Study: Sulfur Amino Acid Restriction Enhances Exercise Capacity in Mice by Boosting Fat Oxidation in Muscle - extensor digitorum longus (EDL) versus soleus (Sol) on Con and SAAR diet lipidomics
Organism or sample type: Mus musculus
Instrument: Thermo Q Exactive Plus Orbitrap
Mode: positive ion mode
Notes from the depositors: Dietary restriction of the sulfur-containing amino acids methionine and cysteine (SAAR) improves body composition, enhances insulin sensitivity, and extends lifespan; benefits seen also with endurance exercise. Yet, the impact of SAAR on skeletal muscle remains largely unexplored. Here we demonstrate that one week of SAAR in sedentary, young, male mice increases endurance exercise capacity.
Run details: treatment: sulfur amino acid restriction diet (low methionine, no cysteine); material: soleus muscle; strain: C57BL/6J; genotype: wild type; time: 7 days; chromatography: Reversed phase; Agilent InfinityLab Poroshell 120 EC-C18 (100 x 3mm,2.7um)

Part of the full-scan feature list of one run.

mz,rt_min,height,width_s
497.360,10.90,3.7e5,11
439.318,10.90,3.7e5,15
561.448,10.90,3.7e5,12
445.307,10.90,3.6e5,8
465.333,10.90,3.6e5,8
463.376,10.90,3.6e5,11
505.386,10.90,3.4e5,10
443.351,10.90,3.4e5,66
794.155,10.92,1.6e6,14
406.310,10.92,1.4e6,11
393.297,10.92,1.4e6,8
405.333,10.92,1.1e6,10
613.365,10.92,1.1e6,10
475.412,10.92,9.4e5,10
844.546,10.92,8.8e5,12
696.269,10.92,6.8e5,11
447.323,10.92,6.0e5,10
365.248,10.92,6.0e5,10
311.234,10.92,5.5e5,11
709.206,10.92,5.5e5,6
360.292,10.92,5.3e5,11
339.268,10.92,4.9e5,99
379.281,10.92,4.7e5,12
635.347,10.92,4.0e5,6
371.315,10.92,3.9e5,8
461.396,10.92,3.8e5,14
433.292,10.92,3.7e5,8
426.357,10.92,3.6e5,14
363.286,10.92,3.5e5,10
382.071,10.92,3.4e5,6
315.231,10.94,2.9e6,10
969.569,10.94,1.2e6,8
792.574,10.94,9.5e5,11
407.313,10.94,7.2e5,12
394.222,10.94,6.6e5,381
400.341,10.94,4.7e5,29
435.308,10.94,4.3e5,10
443.220,10.94,4.1e5,8
964.614,10.97,2.7e6,8
860.540,10.97,2.1e6,8
882.585,10.97,9.1e5,15
273.257,10.97,9.0e5,10
522.488,10.97,5.2e5,12
776.580,10.97,5.0e5,11
407.276,10.97,4.0e5,8
587.349,10.97,4.0e5,8
445.401,10.97,3.8e5,10
596.524,10.97,3.5e5,120
423.419,10.99,2.4e6,11
457.286,10.99,1.8e6,8
526.483,10.99,1.5e6,17
640.535,10.99,1.2e6,11
816.575,10.99,9.5e5,15
440.446,10.99,8.0e5,11
305.247,10.99,7.3e5,43
658.292,10.99,7.3e5,29
402.321,10.99,6.8e5,8
544.391,10.99,3.8e5,8
822.564,11.01,2.2e6,15
375.181,11.01,1.5e6,10
457.367,11.01,5.4e5,75
980.609,11.01,3.7e5,28
774.708,11.06,1.3e6,11
820.548,11.08,2.3e6,20
407.388,11.08,2.2e6,11
434.383,11.08,4.2e5,10
860.744,11.08,3.5e5,62
616.449,11.10,1.7e6,8
312.326,11.10,1.0e6,10
810.491,11.10,7.9e5,10
329.247,11.10,7.3e5,11
528.498,11.10,5.6e5,18
424.414,11.10,5.2e5,11
628.449,11.10,5.0e5,8
602.433,11.10,4.7e5,10
439.339,11.10,4.6e5,10
510.488,11.13,1.2e6,32
596.509,11.13,1.1e6,11
814.559,11.13,9.3e5,11
551.326,11.13,8.0e5,8
630.465,11.13,6.7e5,8
452.446,11.13,5.6e5,11
333.315,11.13,5.1e5,67
386.326,11.13,4.2e5,8
379.320,11.13,3.6e5,11
375.325,11.15,3.1e6,71
772.548,11.15,1.1e6,11
319.299,11.15,9.9e5,14
430.352,11.15,8.5e5,8
421.440,11.15,7.2e5,10
379.356,11.15,7.0e5,81
498.451,11.15,5.0e5,29
568.529,11.15,4.3e5,34
477.430,11.15,4.1e5,18
347.330,11.15,3.8e5,95
593.336,11.15,3.4e5,18
336.326,11.17,2.9e6,10
377.341,11.17,2.5e6,61
331.299,11.17,1.1e6,67
343.299,11.17,1.1e6,73
